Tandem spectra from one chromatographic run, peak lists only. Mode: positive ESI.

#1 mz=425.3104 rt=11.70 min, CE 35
104.8761 : 83.3
121.0732 : 74.0
135.9278 : 77.1
159.1506 : 73.5
201.0891 : 66.2
220.9337 : 100.0
340.7914 : 72.4
383.8260 : 81.1

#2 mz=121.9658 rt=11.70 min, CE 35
68.9051 : 59.9
93.0568 : 96.7
94.0649 : 100.0
115.1121 : 62.4
116.9722 : 74.2

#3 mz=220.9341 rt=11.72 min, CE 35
58.0648 : 36.9
71.0018 : 21.4
90.9762 : 100.0
135.1070 : 23.9
165.1550 : 22.3
195.2026 : 22.5

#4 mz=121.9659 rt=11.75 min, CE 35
58.9685 : 96.4
61.0773 : 96.6
80.0494 : 91.3
94.0648 : 100.0

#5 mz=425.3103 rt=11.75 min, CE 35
87.0141 : 80.8
107.0032 : 81.3
139.8330 : 84.8
180.8903 : 100.0
202.1004 : 89.6
286.1166 : 97.7
324.7511 : 88.1

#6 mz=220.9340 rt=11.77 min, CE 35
55.0352 : 28.2
58.0649 : 29.9
89.9013 : 32.0
90.9762 : 100.0
121.8836 : 27.0
130.1580 : 26.4

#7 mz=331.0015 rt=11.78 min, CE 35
71.0342 : 7.5
98.9837 : 100.0
107.1456 : 7.1
176.9879 : 11.2

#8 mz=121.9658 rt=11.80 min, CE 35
64.9816 : 43.8
67.8817 : 58.4
69.9948 : 53.0
76.9977 : 44.2
93.0569 : 100.0
94.0646 : 66.1

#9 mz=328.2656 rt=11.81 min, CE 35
63.9884 : 22.8
73.0822 : 24.8
75.0258 : 44.2
89.0593 : 27.3
93.0362 : 100.0
98.9837 : 83.4
117.0726 : 47.8
123.9083 : 22.5
249.0873 : 27.0
304.2286 : 28.7

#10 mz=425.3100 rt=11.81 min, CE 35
65.0033 : 42.7
90.9764 : 100.0
196.1932 : 46.9
231.0826 : 46.2
231.1169 : 48.5
261.9191 : 55.9

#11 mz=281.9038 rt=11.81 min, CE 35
67.9910 : 78.5
90.9764 : 95.6
134.0846 : 81.0
148.0338 : 73.7
148.1728 : 91.0
178.1774 : 100.0

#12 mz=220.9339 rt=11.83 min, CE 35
57.0868 : 21.5
90.9762 : 100.0
110.0354 : 18.9
150.1355 : 20.1
155.8009 : 19.2
171.0172 : 18.0
187.1698 : 18.5
217.8290 : 19.3

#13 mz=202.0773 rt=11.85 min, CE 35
58.0648 : 19.4
82.0299 : 3.5
86.0960 : 33.1
102.0908 : 5.1
202.0771 : 100.0

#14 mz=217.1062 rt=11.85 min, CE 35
55.0541 : 34.2
70.0542 : 32.8
75.0194 : 33.6
80.9474 : 44.6
98.9840 : 43.9
101.0590 : 34.6
155.0700 : 65.8
217.1040 : 100.0

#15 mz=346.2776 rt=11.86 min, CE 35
75.0256 : 11.7
85.0160 : 11.8
90.9638 : 11.2
93.0362 : 100.0
116.0521 : 17.9
117.0726 : 34.9
121.0197 : 11.9
243.0174 : 12.8
275.7840 : 13.1
304.2294 : 68.5

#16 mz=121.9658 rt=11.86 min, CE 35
55.6240 : 54.9
69.6618 : 62.7
76.6920 : 62.4
76.7317 : 65.4
78.6337 : 56.2
93.0570 : 100.0
97.5352 : 62.6

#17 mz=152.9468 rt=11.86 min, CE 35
55.8416 : 46.8
75.5168 : 46.4
108.0440 : 55.8
121.0934 : 44.5
147.3366 : 52.8
147.3438 : 71.4
147.3533 : 89.0
147.3619 : 100.0
147.3712 : 59.8
147.3794 : 53.6

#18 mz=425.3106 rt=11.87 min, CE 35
90.9763 : 100.0
98.8832 : 73.5
128.0555 : 76.3
147.0028 : 65.7
220.9336 : 92.3
279.2913 : 69.5
322.3891 : 80.7

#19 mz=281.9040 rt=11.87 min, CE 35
57.0697 : 87.9
68.9116 : 77.0
90.9762 : 100.0
125.0923 : 82.2
134.0958 : 93.2
135.0638 : 83.7
150.8354 : 78.8
165.1583 : 83.2
171.0662 : 81.4
206.7712 : 81.4

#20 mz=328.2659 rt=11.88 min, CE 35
75.0257 : 52.1
85.1142 : 23.0
89.0591 : 26.8
93.0362 : 100.0
98.9837 : 72.9
116.0528 : 17.9
117.0725 : 21.5
209.7903 : 22.1
266.1782 : 21.8
304.2293 : 23.4

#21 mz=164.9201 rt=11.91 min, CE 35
50.0002 : 52.4
53.2900 : 53.0
62.6524 : 55.2
99.6902 : 51.8
147.3335 : 59.6
147.3428 : 62.6
147.3519 : 100.0
147.3613 : 90.0
147.3707 : 96.3
147.3792 : 52.8

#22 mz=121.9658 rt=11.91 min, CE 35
61.9407 : 45.8
89.0844 : 55.8
93.0570 : 100.0
95.9081 : 55.0

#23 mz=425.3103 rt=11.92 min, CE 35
86.9089 : 91.1
90.9763 : 90.1
110.0923 : 97.0
145.1291 : 93.4
263.1306 : 100.0

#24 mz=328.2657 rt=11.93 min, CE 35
63.9665 : 23.6
75.0257 : 55.6
93.0362 : 100.0
98.9837 : 88.9
116.0520 : 24.1
117.0726 : 41.6
127.9138 : 22.6
307.1410 : 20.3
312.1872 : 21.7

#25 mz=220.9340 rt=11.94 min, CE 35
69.0186 : 22.1
90.0068 : 20.3
90.9763 : 100.0
158.8543 : 24.5
160.0522 : 25.1
176.7974 : 25.6

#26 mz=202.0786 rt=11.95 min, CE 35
62.0227 : 3.1
86.0961 : 5.4
141.1018 : 3.3
164.1028 : 2.9
192.8723 : 3.1
202.0771 : 100.0

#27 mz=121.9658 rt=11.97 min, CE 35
80.0492 : 54.5
80.9526 : 41.1
87.0127 : 45.0
93.0569 : 100.0
94.0647 : 92.9
118.0141 : 42.0

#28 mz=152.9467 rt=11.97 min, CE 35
64.0646 : 82.8
108.0440 : 100.0
121.0915 : 87.9
139.1026 : 80.3

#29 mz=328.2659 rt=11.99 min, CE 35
64.0352 : 23.6
75.0257 : 50.6
89.0593 : 30.4
93.0362 : 100.0
98.9836 : 70.4
117.0724 : 70.3
176.0606 : 22.4
179.2263 : 24.2
285.2583 : 23.3
304.2304 : 43.6

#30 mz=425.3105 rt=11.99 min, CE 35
90.9763 : 92.3
133.0379 : 85.7
220.9337 : 100.0
248.2064 : 83.9
249.0692 : 93.9

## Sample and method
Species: Homo sapiens
Mass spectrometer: Obitrap ID-X Tribrid
Study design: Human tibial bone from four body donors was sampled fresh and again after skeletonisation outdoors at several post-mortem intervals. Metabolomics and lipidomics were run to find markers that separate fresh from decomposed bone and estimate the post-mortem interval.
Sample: time: 2-10 days (fresh, pre-placement); decomposition stage: Fresh; method: HILIC, positive ESI, metabolomics; material: tibial bone; clinical group: deceased body donor
Title: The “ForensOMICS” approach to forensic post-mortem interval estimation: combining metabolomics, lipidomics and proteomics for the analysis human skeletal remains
